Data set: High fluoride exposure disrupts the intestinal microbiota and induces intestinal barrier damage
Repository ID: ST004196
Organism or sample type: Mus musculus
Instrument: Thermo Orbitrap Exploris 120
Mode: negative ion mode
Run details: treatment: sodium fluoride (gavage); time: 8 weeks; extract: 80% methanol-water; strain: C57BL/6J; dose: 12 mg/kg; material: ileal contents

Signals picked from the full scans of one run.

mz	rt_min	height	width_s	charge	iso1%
593.368	5.86	8.2e5	3	1	31
667.278	5.86	4.3e5	3	1	44
98.939	5.87	1.8e6	3	-	-
334.238	5.87	1.5e6	2	1	22
358.238	5.87	1.2e6	2	1	27
295.736	5.87	4.2e5	18	-	-
453.285	5.88	3.1e6	2	1	25
408.274	5.88	1.5e6	2	1	26
607.348	5.88	1.2e6	3	1	39
508.200	5.88	3.8e5	2	1	38
366.264	5.89	3.7e5	2	-	-
384.147	5.89	3.6e5	2	1	27
313.274	5.89	3.7e5	7	1	30
343.227	5.90	2.4e6	2	1	23
367.321	5.90	5.3e5	10	-	-
651.358	5.90	4.8e5	3	1	36
129.936	5.90	4.5e5	12	-	-
565.207	5.90	6.9e5	2	1	38
414.264	5.91	2.1e6	2	1	29
173.926	5.91	6.6e5	12	-	-
565.337	5.91	1.4e6	3	-	-
505.300	5.91	5.6e5	2	1	20
744.562	5.91	4.8e5	15	-	-
514.189	5.91	4.5e5	2	1	39
314.139	5.92	9.9e5	3	1	22
687.519	5.92	5.0e5	5	1	49
433.307	5.93	5.9e5	2	1	28
677.298	5.93	5.2e5	3	1	46
479.337	5.93	3.5e5	2	1	27
485.282	5.94	1.8e6	42	-	-
416.280	5.95	1.0e6	3	-	-
554.345	5.95	5.5e5	3	-	-
383.290	5.95	4.4e5	2	1	23
466.189	5.96	2.7e6	2	1	30
490.189	5.96	9.1e5	2	1	33
679.314	5.96	5.4e5	3	1	48
402.241	5.96	4.9e5	2	-	-
450.267	5.97	1.2e6	3	1	34
419.290	5.97	6.4e5	2	1	37
98.939	5.97	2.6e6	6	-	-
